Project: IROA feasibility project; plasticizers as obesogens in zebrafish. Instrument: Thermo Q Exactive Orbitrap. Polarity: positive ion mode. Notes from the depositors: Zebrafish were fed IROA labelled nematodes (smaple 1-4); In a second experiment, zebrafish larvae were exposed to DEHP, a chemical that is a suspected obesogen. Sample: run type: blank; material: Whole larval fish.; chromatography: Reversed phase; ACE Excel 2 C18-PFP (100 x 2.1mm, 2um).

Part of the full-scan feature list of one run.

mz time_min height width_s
501.245 10.88 6.9e4 2
329.137 10.88 4.7e4 3
118.566 10.88 4.6e4 3
223.169 10.88 4.2e4 17
133.099 10.88 4.1e4 2
357.140 10.88 3.9e4 2
149.051 10.88 3.8e4 2
148.549 10.89 2.4e5 2
115.047 10.89 2.2e5 2
127.056 10.89 2.0e5 3
136.062 10.89 2.0e5 2
199.108 10.89 1.9e5 2
507.266 10.89 1.8e5 1
106.041 10.89 1.6e5 2
255.065 10.89 1.5e5 2
147.570 10.89 1.3e5 3
157.555 10.89 1.2e5 2
193.584 10.89 7.7e4 2
131.084 10.89 6.9e4 2
296.090 10.89 6.8e4 3
277.211 10.89 6.3e4 2
171.589 10.89 5.8e4 2
529.246 10.89 5.1e4 2
198.074 10.89 3.9e4 2
123.117 10.89 3.8e4 4
124.052 10.89 3.4e5 2
352.154 10.89 1.0e5 3
127.571 10.89 7.8e4 2
134.541 10.89 5.7e4 3
362.217 10.89 3.9e4 3
127.123 10.89 3.5e4 2
311.127 10.89 2.0e5 3
334.185 10.89 8.6e4 2
187.126 10.89 7.5e4 493
89.507 10.90 1.6e5 6
467.093 10.90 6.4e4 2
82.537 10.91 3.2e5 81
141.071 10.91 3.8e4 83
178.112 10.92 6.6e4 56
369.189 10.92 1.4e5 3
171.138 10.92 5.1e4 4
92.522 10.92 2.7e5 32
82.022 10.93 1.6e5 26
102.006 10.93 9.4e4 8
261.109 10.93 1.6e5 3
163.075 10.93 6.1e4 4
239.127 10.94 5.2e4 4
99.014 10.94 4.7e4 37
90.502 10.94 5.4e4 7
227.128 10.95 4.3e4 5
109.022 10.96 8.9e4 43
73.532 10.96 6.0e4 15
268.225 10.96 2.5e5 2
348.275 10.96 5.1e4 2
205.615 10.96 3.2e5 2
313.236 10.96 2.7e5 2
293.135 10.96 7.8e4 3
288.179 10.96 4.7e4 2
183.138 10.96 3.5e4 3
353.228 10.97 3.0e5 2
226.127 10.97 2.1e5 2
185.153 10.97 7.5e4 3
163.111 10.97 7.4e4 3
139.111 10.97 6.6e4 6
207.136 10.97 6.0e4 3
79.018 10.98 3.1e5 20
143.106 10.98 5.1e4 6
125.096 10.98 4.1e4 8
385.183 11.00 1.1e5 5
366.283 11.00 1.0e5 5
309.167 11.00 5.2e4 9
371.239 11.00 6.7e4 4
349.257 11.00 5.8e4 4
166.112 11.00 4.3e4 6
231.158 11.01 1.4e5 2
253.104 11.01 8.6e4 2
213.148 11.01 7.8e4 2
176.083 11.01 6.1e4 2
387.274 11.01 6.4e4 4
327.141 11.02 2.9e5 2
90.507 11.02 6.6e4 7
343.114 11.02 4.7e4 3
322.186 11.02 4.0e4 2
90.505 11.02 5.4e4 9
367.172 11.02 3.8e4 11
102.007 11.03 9.3e4 6
94.065 11.03 3.7e4 69
89.507 11.04 1.3e5 1
369.189 11.04 5.0e4 3
200.073 11.04 3.7e4 3
239.127 11.06 1.3e5 3
163.075 11.06 7.2e4 3
341.157 11.06 6.4e4 3
90.503 11.06 5.2e4 2
89.507 11.07 1.3e5 2
163.039 11.07 6.3e4 3
90.506 11.08 5.2e4 4
350.216 11.08 6.0e4 2
313.236 11.08 3.3e5 2
353.228 11.08 3.2e5 2
295.227 11.08 2.6e5 2
322.186 11.08 8.5e4 2
185.115 11.08 8.4e4 14
205.614 11.09 3.3e5 2
385.182 11.09 1.6e5 3
226.127 11.09 1.6e5 2
348.274 11.09 7.2e4 2
284.961 11.09 5.5e4 2
286.958 11.09 5.2e4 2
222.119 11.09 7.9e4 4
387.274 11.09 6.1e4 4
343.114 11.09 5.2e4 3
405.284 11.10 2.0e5 4
243.158 11.10 3.9e4 3
192.138 11.10 1.1e5 3
195.174 11.11 2.8e5 2
235.166 11.11 2.1e5 2
177.164 11.11 1.6e5 2
213.185 11.11 4.2e4 2
343.187 11.11 4.1e4 2
397.104 11.12 7.1e4 2
381.131 11.12 1.8e5 2
199.169 11.12 9.2e4 2
83.517 11.12 6.0e4 11
359.148 11.12 4.0e4 2
253.142 11.12 3.5e4 3
181.086 11.13 6.2e4 4
376.175 11.13 3.6e4 2
215.163 11.13 6.6e4 3
237.145 11.13 6.3e4 3
90.507 11.13 5.3e4 4
293.171 11.14 9.7e4 5
616.460 11.14 7.8e4 5
169.159 11.14 6.6e4 3
197.153 11.14 5.0e4 3
168.086 11.14 4.0e4 3
151.148 11.14 7.7e4 3
209.092 11.15 7.1e4 2
253.081 11.15 9.4e4 2
311.146 11.16 2.0e5 3
181.041 11.17 2.0e5 3
169.533 11.17 6.7e4 3
160.527 11.17 6.5e4 2
224.063 11.17 5.8e4 3
90.550 11.17 4.5e4 4
225.059 11.17 3.7e4 2
171.138 11.18 7.7e4 4
121.051 11.18 3.5e4 30
172.169 11.19 3.3e5 2
318.130 11.19 2.6e5 2
178.035 11.19 1.0e5 2
102.007 11.19 8.9e4 18
312.141 11.19 7.0e4 2
160.034 11.19 5.7e4 2
157.122 11.19 5.4e4 10
149.521 11.19 5.3e4 2
180.546 11.19 4.2e4 2
240.085 11.19 3.6e4 2
90.507 11.19 6.1e4 2
73.532 11.19 5.7e4 5
179.070 11.19 5.3e4 2
136.076 11.19 4.8e4 2
116.034 11.19 3.5e4 2
293.171 11.20 1.3e5 3
341.157 11.20 7.0e4 3
271.190 11.20 5.5e4 3
369.189 11.20 1.0e5 3
90.548 11.20 5.3e4 11
90.503 11.22 5.0e4 10
301.200 11.23 4.6e4 3
216.231 11.23 3.6e4 3
155.106 11.24 1.3e5 4
90.506 11.27 4.8e4 6
215.163 11.28 3.0e5 3
237.145 11.28 2.8e5 3
197.153 11.28 1.5e5 3
168.085 11.28 7.8e4 3
195.174 11.29 4.1e4 3
102.062 11.29 7.5e4 2
120.055 11.29 5.3e4 30
131.533 11.29 4.6e4 52
73.532 11.30 6.0e4 5
166.097 11.30 2.1e5 83
178.035 11.30 9.5e4 2
293.135 11.30 7.7e4 4
312.141 11.30 5.4e4 2
201.112 11.30 5.2e4 4
244.226 11.30 4.5e4 3
116.034 11.30 3.5e4 2
149.521 11.31 4.5e4 2
79.018 11.32 2.5e5 3
102.060 11.32 7.9e4 7
309.130 11.33 3.8e4 3
307.150 11.34 5.5e4 5
302.195 11.34 3.9e4 3
90.506 11.34 4.7e4 5
89.507 11.35 1.3e5 4
82.022 11.35 1.3e5 9
141.127 11.36 4.0e4 6
281.171 11.37 9.1e4 5
169.122 11.37 7.5e4 4
266.152 11.37 8.0e4 11
90.548 11.37 4.8e4 11
89.507 11.38 1.2e5 3
90.507 11.38 4.9e4 4
97.076 11.40 9.0e4 56
124.544 11.40 3.6e4 58
331.248 11.40 7.3e4 3
163.093 11.40 5.1e4 2
205.179 11.41 8.3e4 2
273.252 11.41 7.6e4 1
369.189 11.41 7.1e4 2
215.163 11.41 6.3e4 2
268.187 11.41 5.6e4 12
83.517 11.41 5.4e4 3
372.072 11.41 3.7e4 2
353.229 11.41 7.0e4 2
211.169 11.41 4.2e4 11
79.054 11.41 3.6e4 1
225.195 11.42 2.9e5 2
591.198 11.42 4.5e4 2
297.180 11.42 4.0e4 2
307.060 11.42 3.9e4 1
181.122 11.42 1.0e5 3
862.346 11.42 8.3e4 2
311.196 11.42 8.0e4 1
223.096 11.42 2.8e5 2
152.552 11.42 2.7e5 2
144.563 11.42 1.9e5 3
186.054 11.42 1.3e5 2
124.515 11.42 9.8e4 2
389.645 11.42 9.1e4 2
878.310 11.42 8.2e4 1
884.328 11.42 8.1e4 1
369.112 11.42 7.3e4 2
363.122 11.42 6.0e4 2
155.036 11.42 5.5e4 2
881.316 11.42 5.1e4 1
227.567 11.42 4.4e4 1
172.152 11.42 4.1e4 5
193.158 11.42 4.0e4 11
361.083 11.42 3.8e4 2
185.060 11.43 2.5e5 2
569.218 11.43 2.3e5 2
192.065 11.43 2.0e5 2
834.347 11.43 1.8e5 2
91.054 11.43 1.7e5 2
345.112 11.43 1.7e5 3
249.563 11.43 1.6e5 2
330.076 11.43 1.2e5 2
386.138 11.43 1.1e5 3
133.520 11.43 1.1e5 2
856.326 11.43 1.0e5 2
156.070 11.43 9.8e4 3
205.573 11.43 9.3e4 2
417.678 11.43 6.7e4 1
553.248 11.43 5.4e4 1
172.045 11.43 5.2e4 2
469.163 11.43 4.7e4 1
147.063 11.43 4.1e4 2
597.215 11.43 2.7e5 2
333.582 11.43 2.2e5 2
190.086 11.43 2.1e5 2
289.049 11.43 1.9e5 3
144.048 11.43 1.7e5 3
141.044 11.43 1.7e5 3
148.076 11.43 1.5e5 2
361.613 11.43 1.3e5 2
151.533 11.43 1.2e5 3
89.507 11.43 1.1e5 1
257.080 11.43 1.0e5 2
84.057 11.43 7.4e4 4
121.077 11.43 7.3e4 2
104.062 11.43 7.2e4 2
413.101 11.43 7.1e4 2
350.091 11.43 7.0e4 1
550.242 11.43 6.9e4 1
135.558 11.43 6.6e4 2
245.059 11.43 6.2e4 2
304.094 11.43 6.1e4 2
98.096 11.43 6.0e4 2
121.065 11.43 4.3e4 2
160.539 11.43 4.3e4 2
107.049 11.43 2.6e5 2
232.058 11.43 2.0e5 2
77.038 11.43 1.8e5 2
79.054 11.43 9.9e4 1
157.553 11.43 5.0e4 2
84.044 11.43 4.9e4 208
123.033 11.44 1.9e5 2
142.525 11.44 7.4e4 3
167.147 11.44 5.4e4 2
185.627 11.44 5.3e4 36
147.025 11.44 7.2e4 2
156.030 11.44 7.0e4 3
132.540 11.44 6.2e4 2
102.074 11.44 5.2e4 2
261.031 11.44 3.8e4 2
614.245 11.44 2.4e5 2
636.224 11.44 1.0e5 1
409.152 11.44 7.2e4 1
437.184 11.44 5.9e4 1
153.054 11.44 5.9e4 2
873.354 11.44 5.7e4 1
592.262 11.44 4.6e4 2
153.127 11.44 3.9e4 4
89.507 11.45 1.2e5 2
204.566 11.45 9.8e4 1
608.225 11.45 7.6e4 1
408.121 11.45 4.4e4 1
226.559 11.45 2.7e5 2
248.555 11.45 2.5e5 2
118.065 11.45 2.0e5 4
349.112 11.45 9.9e4 3
171.137 11.45 9.4e4 3
74.024 11.45 7.5e4 2
299.185 11.45 5.5e4 2
311.182 11.45 5.0e4 1
276.586 11.45 4.8e4 1
269.067 11.45 3.6e4 1
653.257 11.45 2.2e5 2
144.081 11.45 1.4e5 3
317.196 11.45 1.2e5 2
675.238 11.45 7.0e4 2
674.506 11.45 4.0e4 4
339.176 11.46 1.1e5 2
150.525 11.46 8.3e4 2
170.059 11.46 8.1e4 2
456.689 11.46 4.8e4 1
156.545 11.46 3.9e4 2
334.221 11.46 3.8e4 1
187.044 11.46 3.7e4 1
132.081 11.46 2.9e5 3
187.087 11.46 2.7e5 2
142.539 11.46 2.5e5 3
343.106 11.46 2.1e5 2
88.023 11.46 2.1e5 52
117.057 11.46 1.6e5 2
271.068 11.46 1.2e5 2
609.294 11.46 8.6e4 2
108.536 11.46 8.5e4 3
261.159 11.46 6.5e4 2
143.041 11.46 5.1e4 2
217.097 11.46 4.7e4 2
153.026 11.46 4.6e4 2
509.237 11.46 4.6e4 2
162.031 11.46 3.5e4 2
328.060 11.47 3.0e5 3
246.065 11.47 2.6e5 2
268.060 11.47 2.5e5 2
203.081 11.47 1.3e5 2
171.038 11.47 1.1e5 2
261.087 11.47 8.5e4 2
476.195 11.47 7.9e4 2
304.140 11.47 7.5e4 3
183.566 11.47 7.3e4 2
143.072 11.47 6.8e4 3
163.544 11.47 6.1e4 2
389.102 11.47 5.9e4 2
144.020 11.47 5.0e4 2
115.054 11.47 4.9e4 2
90.507 11.47 4.8e4 3
103.050 11.47 4.7e4 171
369.087 11.47 4.5e4 2
160.549 11.47 4.2e4 1
112.037 11.47 4.0e4 1
348.191 11.47 3.6e4 2
166.530 11.47 3.5e4 2
296.091 11.47 3.5e4 2
147.068 11.47 1.2e5 3
89.507 11.47 1.2e5 1
224.070 11.47 8.1e4 2
647.241 11.47 8.3e4 2
175.576 11.47 5.0e4 2
424.327 11.48 1.8e5 5
384.123 11.48 1.4e5 3
154.539 11.48 7.5e4 2
353.229 11.48 3.9e4 2
273.253 11.48 3.5e4 2
124.544 11.48 3.5e4 32
369.187 11.49 5.4e4 2
89.507 11.49 1.2e5 6
102.006 11.49 6.5e4 3
103.037 11.50 4.9e4 61
429.282 11.50 5.9e4 5
109.042 11.50 4.4e4 37
102.060 11.51 7.4e4 6
407.298 11.51 5.3e4 5
90.548 11.51 4.6e4 6
82.022 11.52 1.3e5 18
227.164 11.52 6.2e4 3
90.507 11.52 5.3e4 9
251.127 11.52 5.1e4 3
183.091 11.52 4.0e4 2
245.174 11.53 1.3e5 3
255.156 11.53 4.1e4 3
151.075 11.54 1.7e5 4
195.137 11.54 7.4e4 3
152.947 11.54 5.1e4 63
213.148 11.54 4.4e4 3
